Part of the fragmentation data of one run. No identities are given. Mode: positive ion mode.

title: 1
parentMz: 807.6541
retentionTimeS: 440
moz: [579.5310, 624.5674, 720.5383, 720.5670, 748.5561]
I: [71, 91, 29, 19, 100]

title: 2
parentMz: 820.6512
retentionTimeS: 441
moz: [184.0723, 762.5974, 820.6454]
I: [14, 100, 29]

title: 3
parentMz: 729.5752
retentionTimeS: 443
moz: [294.3194, 295.3235, 307.3030, 308.3026, 337.2744, 338.2779, 339.2898, 340.2912, 390.2762, 391.2833, 392.2937, 393.2964, 460.2801, 461.2791, 466.3268, 587.5396, 588.5414, 711.5463]
I: [4, 4, 6, 6, 100, 93, 8, 14, 4, 5, 52, 51, 5, 5, 4, 7, 52, 8]

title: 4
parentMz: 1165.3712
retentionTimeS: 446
moz: [601.5371, 725.5015, 725.5179, 762.5950, 784.5831, 785.5859, 785.6199, 810.6025, 1165.3633]
I: [3, 8, 4, 5, 100, 9, 2, 4, 100]

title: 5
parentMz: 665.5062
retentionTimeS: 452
moz: [59.0650, 88.1153, 301.1496, 440.1885, 440.2018, 441.2010, 483.3759, 496.2722, 497.2614, 497.2825, 552.3275, 553.3347, 553.3658, 608.4007, 609.3912, 663.3867, 665.5101]
I: [1, 1, 1, 1, 1, 1, 1, 4, 4, 3, 5, 3, 1, 3, 15, 2, 100]

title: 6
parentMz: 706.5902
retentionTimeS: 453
moz: [83.0867, 88.1210, 100.1096, 100.1167, 114.0635, 114.0721, 184.0679, 334.1503, 334.1732, 336.1865, 364.1885, 390.1887, 565.5491, 575.5095, 646.4086, 646.4424]
I: [2, 8, 4, 4, 10, 7, 41, 4, 89, 16, 9, 44, 11, 32, 15, 100]

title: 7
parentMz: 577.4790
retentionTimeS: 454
moz: [88.1096, 517.4602, 560.3879, 577.4869]
I: [2, 23, 3, 100]

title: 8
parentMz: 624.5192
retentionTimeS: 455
moz: [88.1082, 325.2431, 325.2507, 351.2520, 407.3179, 409.3497, 411.3511, 495.2437, 519.4417, 589.5161, 607.3680, 607.4098]
I: [4, 58, 36, 52, 78, 56, 16, 9, 100, 10, 20, 74]

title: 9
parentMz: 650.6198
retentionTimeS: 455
moz: [88.1143, 261.2314, 353.2700, 355.2883, 366.3379, 379.2872, 407.3141, 407.3302, 435.3456, 463.3752, 489.3898, 545.4571, 562.3962, 563.4066, 573.4676, 573.4932, 615.4980, 633.5214]
I: [38, 9, 95, 26, 10, 51, 68, 20, 19, 53, 18, 100, 9, 45, 23, 15, 9, 27]

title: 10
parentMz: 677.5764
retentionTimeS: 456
moz: [59.0616, 579.5299, 617.1755, 617.2028]
I: [8, 100, 57, 3]

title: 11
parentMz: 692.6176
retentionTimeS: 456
moz: [59.0673, 83.0859, 83.0936, 100.1128, 319.1955, 320.2006, 375.2071, 375.2303, 376.2247, 412.2906, 577.5293, 632.4575, 692.6207]
I: [1, 1, 1, 23, 10, 13, 3, 3, 3, 2, 2, 19, 100]

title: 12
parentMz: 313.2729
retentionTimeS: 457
moz: [89.0600, 91.0545, 149.0222, 183.0994, 205.0837, 240.1552, 253.0280, 313.2729]
I: [5, 68, 100, 15, 30, 4, 6, 75]

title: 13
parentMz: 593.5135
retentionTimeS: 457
moz: [313.2799, 337.2769, 575.4961, 593.5115]
I: [24, 32, 100, 34]

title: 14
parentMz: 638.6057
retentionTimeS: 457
moz: [266.2531, 283.2615, 311.2932, 337.2735, 338.2792, 339.2856, 340.2951, 341.2957, 601.5145, 602.5307, 603.5199, 620.5725, 621.5344, 638.6034]
I: [1, 12, 12, 8, 11, 16, 13, 9, 1, 3, 45, 3, 11, 100]

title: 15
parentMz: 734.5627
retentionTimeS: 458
moz: [184.0694, 593.5525, 593.5810, 609.2629, 616.1809, 639.2947, 734.5716]
I: [26, 12, 5, 17, 3, 6, 100]

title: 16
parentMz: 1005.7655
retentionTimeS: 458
moz: [413.2628, 615.4958, 1005.7632]
I: [31, 100, 33]

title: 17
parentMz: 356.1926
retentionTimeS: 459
moz: [73.0315, 89.0567, 121.0663, 227.1238, 227.1306, 283.1686, 283.1759, 311.1642, 356.1927]
I: [17, 56, 11, 45, 60, 98, 100, 17, 92]

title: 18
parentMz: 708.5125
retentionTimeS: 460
moz: [439.2015, 495.2601, 551.3147, 551.3363, 607.3712, 607.3976, 663.4017, 663.4500, 708.5192]
I: [5, 31, 2, 5, 15, 14, 3, 50, 100]

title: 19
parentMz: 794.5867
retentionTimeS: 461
moz: [132.1390, 184.0718, 467.4095, 735.5275, 794.5952]
I: [12, 7, 5, 8, 100]

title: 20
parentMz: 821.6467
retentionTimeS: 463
moz: [146.9800, 184.0711, 638.5852, 739.5782, 761.4163, 762.5753, 763.6000, 821.6411]
I: [1, 1, 10, 1, 2, 18, 4, 100]

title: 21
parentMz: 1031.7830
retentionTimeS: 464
moz: [413.2653, 641.5083]
I: [20, 100]

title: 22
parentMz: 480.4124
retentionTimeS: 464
moz: [88.1132, 89.1154, 102.1276, 296.1199, 339.2812, 385.0149, 393.2337]
I: [100, 38, 5, 8, 6, 4, 9]

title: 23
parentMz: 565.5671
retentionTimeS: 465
moz: [102.1297, 175.1475, 281.2943, 282.2766, 299.3075, 309.3309, 310.3058, 310.3185, 362.1859, 362.1985, 380.2084, 445.1969, 505.2450, 520.4736, 547.5459, 565.5623]
I: [2, 7, 7, 16, 10, 7, 4, 4, 8, 3, 6, 7, 4, 2, 6, 100]

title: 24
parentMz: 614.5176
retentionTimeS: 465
moz: [100.1127, 224.1152, 281.0092, 309.0468, 314.2780, 451.2134, 473.2682, 521.2676, 549.3209, 551.2859, 555.1717, 563.3309, 563.3476, 579.3690, 579.3860, 579.5095, 579.5303, 597.3852]
I: [100, 11, 87, 20, 26, 24, 16, 17, 9, 35, 9, 44, 44, 15, 18, 45, 27, 27]

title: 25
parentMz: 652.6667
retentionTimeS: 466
moz: [59.0606, 88.1092, 88.1153, 97.1039, 297.2766, 311.2983, 535.5101, 535.5396, 547.4749, 617.6021, 634.5490, 635.3705]
I: [6, 6, 12, 5, 100, 82, 18, 7, 7, 11, 8, 15]

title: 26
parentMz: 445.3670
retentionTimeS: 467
moz: [134.0916, 139.0709, 165.0950, 289.2852, 315.1884, 316.1880, 341.0320, 428.3091, 445.3640]
I: [8, 4, 18, 12, 13, 19, 39, 91, 100]

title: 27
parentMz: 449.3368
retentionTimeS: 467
moz: [59.0634, 127.0348, 350.3464, 449.3370]
I: [40, 1, 2, 100]

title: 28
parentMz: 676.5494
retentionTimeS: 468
moz: [109.1041, 379.2849, 381.3037, 385.3013, 405.3010, 407.3194, 557.1584, 571.4757, 591.5045, 616.1728, 616.2090, 659.5032, 659.5293, 659.5637, 676.5521]
I: [2, 9, 12, 3, 21, 7, 9, 32, 5, 84, 3, 2, 4, 3, 100]

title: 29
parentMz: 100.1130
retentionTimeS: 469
moz: [53.0410, 55.0574, 58.0673, 83.0880, 100.1155]
I: [4, 88, 4, 87, 100]

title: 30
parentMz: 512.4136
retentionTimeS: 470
moz: [88.1103, 89.0601, 133.0829, 177.1097, 327.1982, 327.2185]
I: [18, 27, 16, 13, 100, 26]

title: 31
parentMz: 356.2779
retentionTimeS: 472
moz: [57.0752, 89.0611, 121.0629, 133.0845, 133.0972, 165.0876, 165.0955, 227.1292, 283.1781, 311.1851, 339.2537, 356.2817]
I: [8, 20, 16, 10, 5, 5, 15, 100, 25, 15, 12, 99]

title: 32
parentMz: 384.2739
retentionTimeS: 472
moz: [57.0730, 121.0636, 139.0795, 165.0871, 227.1254, 255.1180, 288.9373, 384.2731]
I: [5, 5, 2, 18, 27, 44, 2, 100]

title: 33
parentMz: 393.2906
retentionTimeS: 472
moz: [72.0930, 113.1345, 149.0237, 150.0260, 150.0365, 151.0244, 167.0332, 263.1539, 281.1617, 296.9221, 393.2894]
I: [2, 3, 59, 64, 9, 42, 13, 12, 17, 9, 100]

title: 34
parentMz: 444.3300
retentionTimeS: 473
moz: [89.0631, 109.1004, 133.0818, 165.0925, 185.1123, 209.1199, 277.2224, 315.1836, 413.8078, 427.3088, 444.3349]
I: [1, 3, 2, 15, 17, 10, 10, 45, 12, 55, 100]

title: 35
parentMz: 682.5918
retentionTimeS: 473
moz: [88.1150, 426.3848, 552.3196, 552.3561, 609.4185, 622.4261, 664.6332, 665.4508, 665.4754, 682.5896]
I: [32, 16, 4, 12, 13, 13, 31, 48, 100, 22]

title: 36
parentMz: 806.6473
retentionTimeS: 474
moz: [143.1576, 356.9743, 361.2712, 387.2948, 414.2686, 415.2684, 415.2907, 416.2619, 420.3169, 429.0230, 446.3427, 507.3673, 609.2662, 665.5806, 695.2846, 743.4473, 747.5013, 806.6390]
I: [2, 1, 1, 3, 2, 3, 1, 3, 2, 2, 2, 1, 1, 1, 2, 4, 1, 100]

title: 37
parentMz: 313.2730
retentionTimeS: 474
moz: [57.0704, 65.0427, 71.0873, 73.0284, 91.0554, 95.0890, 133.0839, 149.0229, 184.1028, 205.0869, 239.2341, 253.2210, 268.1562, 313.2703]
I: [7, 6, 3, 3, 52, 4, 3, 78, 7, 29, 2, 2, 7, 100]

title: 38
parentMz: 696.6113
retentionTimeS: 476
moz: [88.1136, 100.1134, 102.1292, 295.1882, 311.2946, 313.2708, 321.2114, 377.2314, 397.2885, 423.3219, 467.3858, 577.5126, 579.5253, 580.5392, 581.5358, 633.4716, 694.4138]
I: [38, 8, 14, 8, 81, 3, 28, 6, 7, 12, 7, 9, 17, 8, 100, 21, 4]

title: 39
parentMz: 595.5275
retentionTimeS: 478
moz: [67.0623, 236.2410, 237.2377, 241.2700, 257.2443, 264.2678, 265.2740, 311.2505, 312.2613, 313.2733, 337.2768, 338.2690, 339.2857, 576.5708, 577.5212, 577.5577, 577.5827, 595.5353]
I: [2, 10, 3, 7, 6, 6, 4, 14, 5, 43, 20, 22, 61, 8, 100, 12, 12, 72]

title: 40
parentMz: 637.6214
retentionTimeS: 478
moz: [59.0603, 310.3088, 339.2962, 353.3524, 602.5202, 603.5323, 619.6212, 637.6177]
I: [3, 75, 49, 60, 44, 70, 27, 100]

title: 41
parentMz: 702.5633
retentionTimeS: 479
moz: [343.1967, 405.3017, 407.3166, 407.3319, 597.4762, 597.5107, 617.5092, 702.5590]
I: [3, 23, 23, 6, 13, 7, 100, 49]

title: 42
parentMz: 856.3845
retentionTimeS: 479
moz: [264.0812, 856.3884]
I: [4, 100]

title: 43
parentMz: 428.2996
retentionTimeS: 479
moz: [88.1139, 100.1113, 102.1287, 165.0929, 271.1476, 271.1630, 289.8910, 428.3048]
I: [8, 6, 19, 4, 21, 10, 2, 100]

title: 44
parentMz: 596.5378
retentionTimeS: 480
moz: [193.1249, 240.2708, 311.2563, 313.2712, 314.2790, 337.2758, 338.2786, 339.2719, 339.2888, 340.2889, 547.4747, 561.5273, 578.4859, 578.5219, 578.5657, 579.3496, 579.5317, 596.5330]
I: [5, 4, 65, 8, 12, 16, 57, 9, 23, 14, 29, 100, 7, 45, 13, 24, 69, 31]

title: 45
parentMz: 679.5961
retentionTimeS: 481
moz: [59.0631, 100.1173, 381.2947, 382.3029, 408.3012, 408.3220, 492.4113, 574.4947, 581.5213, 619.4985, 679.5900]
I: [18, 1, 6, 3, 2, 4, 4, 11, 2, 3, 100]

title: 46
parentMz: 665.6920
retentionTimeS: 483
moz: [88.1124, 288.2379, 289.2421, 327.2289, 338.2695, 339.2892, 341.3062, 342.3106, 343.3091, 344.3183, 363.2805, 368.3110, 481.4325, 592.5083, 602.5864, 630.5471, 648.5506, 665.6913]
I: [46, 13, 14, 21, 15, 15, 25, 59, 61, 32, 30, 19, 12, 32, 26, 80, 66, 100]

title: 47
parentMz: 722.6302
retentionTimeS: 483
moz: [88.1129, 102.1295, 319.1888, 321.2122, 323.2184, 377.2407, 451.2181, 452.2250, 491.3982, 519.4366, 579.5375, 580.5267, 581.5479, 607.5632, 659.4809, 659.5118, 662.4951, 722.6291]
I: [25, 4, 3, 11, 2, 2, 2, 4, 2, 9, 2, 2, 13, 14, 9, 2, 2, 100]

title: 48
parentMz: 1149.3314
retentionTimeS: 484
moz: [223.0715, 355.0845, 356.0799, 371.0965, 371.1155, 372.1127, 373.1017, 446.1238, 504.1180, 1114.2485, 1114.2793, 1149.3276]
I: [4, 4, 17, 4, 4, 11, 2, 8, 2, 6, 11, 100]

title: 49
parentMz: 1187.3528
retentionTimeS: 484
moz: [59.0637, 1187.3566]
I: [5, 100]

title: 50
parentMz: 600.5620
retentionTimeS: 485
moz: [133.0852, 177.1072, 265.1644, 313.2722, 327.2017, 327.2793, 327.2930, 341.2991, 383.3116, 415.2542, 439.3787, 565.5198, 565.5441, 583.4089, 583.4345, 583.5309, 598.6471, 600.5694]
I: [4, 5, 2, 6, 2, 2, 10, 1, 4, 12, 7, 29, 5, 4, 5, 2, 2, 100]

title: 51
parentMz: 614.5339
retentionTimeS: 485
moz: [100.1092, 295.0320, 327.2541, 341.2743, 355.2840, 397.3519, 509.4500, 555.1554, 579.3864, 579.5289, 614.5305]
I: [4, 5, 4, 19, 58, 12, 32, 14, 44, 53, 100]

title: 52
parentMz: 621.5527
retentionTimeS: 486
moz: [231.0863, 250.2552, 262.2455, 262.2581, 263.2556, 280.2738, 281.2671, 337.2734, 338.2796, 339.2978, 341.3000, 413.2607, 602.5861, 603.5279, 603.5522, 603.5862, 603.6354]
I: [5, 4, 21, 10, 24, 9, 5, 32, 19, 11, 9, 5, 15, 28, 30, 100, 6]

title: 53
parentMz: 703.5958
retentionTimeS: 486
moz: [59.0639, 184.0716, 203.1806, 305.2453, 319.2052, 520.4393, 643.5125, 643.5422, 703.5989]
I: [27, 94, 6, 45, 21, 59, 40, 60, 100]

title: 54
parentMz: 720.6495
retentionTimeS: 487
moz: [59.0637, 100.1129, 184.0714, 319.1819, 319.2022, 321.2050, 322.2130, 376.2112, 579.5369, 660.4957, 720.6402]
I: [7, 13, 4, 3, 4, 6, 5, 2, 100, 15, 40]

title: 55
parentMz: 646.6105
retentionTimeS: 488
moz: [149.0237, 262.2513, 264.2661, 313.2531, 387.2911, 387.3204, 389.2965, 460.2913, 610.5865, 611.5225, 628.6016, 629.5403, 644.5194, 646.6107]
I: [2, 38, 4, 9, 14, 5, 3, 6, 18, 13, 100, 43, 3, 70]

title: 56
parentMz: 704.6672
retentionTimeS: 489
moz: [149.1344, 184.0738, 263.2388, 319.1892, 381.3017, 405.3067, 407.3150, 409.3365, 463.3593, 487.3725, 489.3872, 517.4235, 519.4366, 599.5012, 687.5550, 687.5864]
I: [3, 2, 7, 2, 4, 6, 100, 13, 3, 9, 5, 3, 2, 63, 12, 3]

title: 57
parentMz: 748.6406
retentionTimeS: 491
moz: [88.1134, 100.1143, 184.0733, 349.2370, 385.2762, 465.3972, 467.4107, 519.4466, 547.4449, 547.4861, 573.5013, 607.5594, 748.6382]
I: [18, 1, 2, 2, 1, 4, 1, 2, 1, 1, 1, 8, 100]

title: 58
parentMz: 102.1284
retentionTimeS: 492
moz: [57.0719, 58.0686, 60.0472, 60.0842, 72.0830, 74.0969, 102.1294]
I: [1, 2, 22, 28, 1, 1, 100]

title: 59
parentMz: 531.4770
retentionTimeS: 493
moz: [123.1226, 141.1017, 163.1126, 407.4003, 419.3585, 448.2479, 458.4020, 475.4100, 531.4830]
I: [3, 4, 4, 35, 30, 3, 10, 10, 100]

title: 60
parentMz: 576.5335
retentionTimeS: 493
moz: [102.1249, 102.1339, 121.0709, 233.1949, 277.2179, 559.3714, 559.3959, 576.5275]
I: [1, 6, 3, 1, 12, 22, 24, 100]

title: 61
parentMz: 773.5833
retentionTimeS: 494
moz: [184.0711, 503.1731, 721.4818, 737.4373, 773.5788]
I: [24, 20, 12, 49, 100]

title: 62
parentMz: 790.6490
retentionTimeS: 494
moz: [184.0723, 491.3664, 493.3726, 493.3868, 517.3840, 517.4044, 534.3816, 534.4061, 575.5003, 575.5230, 601.5131, 601.5349, 605.5468, 773.6326]
I: [57, 29, 6, 10, 15, 7, 9, 2, 2, 9, 3, 5, 100, 5]

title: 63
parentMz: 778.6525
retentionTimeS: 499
moz: [221.0521, 461.2894, 467.4157, 473.3297, 479.3701, 493.3814, 505.3875, 577.5201, 589.4826, 603.5222, 603.5476, 633.5046, 718.4656, 725.6079, 743.6227, 743.6459, 761.6284, 778.6529]
I: [3, 4, 2, 4, 40, 2, 21, 7, 4, 5, 3, 2, 3, 2, 13, 3, 12, 100]

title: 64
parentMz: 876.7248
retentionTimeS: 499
moz: [100.1158, 184.0757, 549.4915, 551.5001, 575.5004, 577.4490, 577.5206, 578.4432, 579.4475, 579.5402, 603.5289, 631.4858, 633.5153, 789.6077, 789.6243, 846.1646, 859.7385, 876.7186]
I: [3, 5, 4, 5, 5, 5, 30, 2, 6, 2, 16, 7, 6, 6, 4, 3, 5, 100]

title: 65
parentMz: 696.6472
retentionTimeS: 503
moz: [59.0632, 60.0645, 60.0821, 100.1155, 311.2972, 511.2398, 567.2875, 579.5250, 579.5474, 579.7157, 580.5355, 581.5396, 623.3603, 636.4817, 679.4413, 679.5121]
I: [31, 4, 3, 2, 2, 4, 4, 4, 2, 2, 4, 100, 4, 3, 4, 5]

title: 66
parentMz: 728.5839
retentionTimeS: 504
moz: [161.1376, 311.2415, 338.1071, 383.3124, 455.3121, 646.5306, 646.5544, 659.5269, 668.4865, 693.4257, 711.4652, 728.5908]
I: [4, 9, 9, 33, 10, 24, 19, 12, 8, 26, 17, 100]

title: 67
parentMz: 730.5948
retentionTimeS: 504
moz: [263.2429, 337.2759, 407.3212, 409.3191, 409.3393, 435.3430, 435.3698, 457.3262, 519.4326, 543.4370, 597.4712, 625.5037, 625.5300, 645.5259, 645.5452, 668.5121, 713.5812, 730.5966]
I: [2, 4, 5, 3, 4, 6, 4, 3, 6, 5, 16, 7, 8, 7, 21, 3, 6, 100]

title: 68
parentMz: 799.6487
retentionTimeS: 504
moz: [113.1353, 149.0243, 150.0207, 167.0365, 184.0698, 279.1667, 391.2859, 392.2895, 495.3638, 645.5990, 739.4828, 740.5644]
I: [6, 24, 7, 14, 10, 10, 100, 80, 11, 9, 5, 13]

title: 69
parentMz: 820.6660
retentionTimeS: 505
moz: [88.1154, 339.2860, 429.2374, 430.2477, 489.3617, 521.3846, 523.3967, 523.4150, 601.5150, 603.5400, 635.5753, 743.5922, 760.4915, 762.6156, 785.6597, 803.6543, 820.6686]
I: [1, 4, 8, 15, 10, 34, 20, 10, 19, 15, 4, 4, 7, 7, 10, 3, 100]

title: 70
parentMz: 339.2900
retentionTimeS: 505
moz: [57.0353, 69.0777, 95.0858, 98.9787, 102.1253, 114.9682, 129.0681, 149.1287, 158.9956, 159.0321, 171.0022, 219.0112, 219.0471, 219.0594, 256.9667, 279.0608, 339.2916]
I: [1, 1, 2, 5, 3, 4, 1, 3, 15, 10, 5, 11, 1, 10, 12, 8, 100]

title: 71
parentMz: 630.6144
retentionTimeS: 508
moz: [100.1117, 239.0845, 262.2529, 264.2704, 282.2713, 469.4121, 538.4753, 557.5291, 595.5517, 612.6160, 613.5781, 630.6085]
I: [1, 1, 8, 15, 7, 1, 1, 6, 3, 3, 2, 100]

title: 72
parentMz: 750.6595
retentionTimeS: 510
moz: [88.1135, 519.4346, 521.4484, 547.4745, 575.4988, 748.2857, 750.6559]
I: [51, 2, 2, 3, 2, 2, 100]

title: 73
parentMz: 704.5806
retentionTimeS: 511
moz: [184.0728, 319.1992, 383.3127, 521.4427, 521.4746, 599.5058]
I: [32, 21, 11, 100, 80, 86]

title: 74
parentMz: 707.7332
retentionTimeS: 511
moz: [407.3168, 408.3188, 409.3303, 410.3356, 435.3482, 436.3514, 464.3859, 489.3931, 490.3983, 492.4161, 517.4218, 518.4298, 519.4422, 520.4449, 574.4929, 601.5208, 602.5204, 690.5721]
I: [32, 46, 75, 100, 19, 33, 9, 30, 76, 17, 8, 25, 19, 72, 47, 9, 79, 29]

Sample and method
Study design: Study of how chronic exercise training and an acute exercise session affect metabolic risk factors and adipose tissue in overweight adults. Adipose tissue was sampled before and one hour after a 1 h exercise session. Pooled plasma, lipid standards and experiment pools serve as controls.
Sample: run type: pooled QC; method: QTOF positive mode
Data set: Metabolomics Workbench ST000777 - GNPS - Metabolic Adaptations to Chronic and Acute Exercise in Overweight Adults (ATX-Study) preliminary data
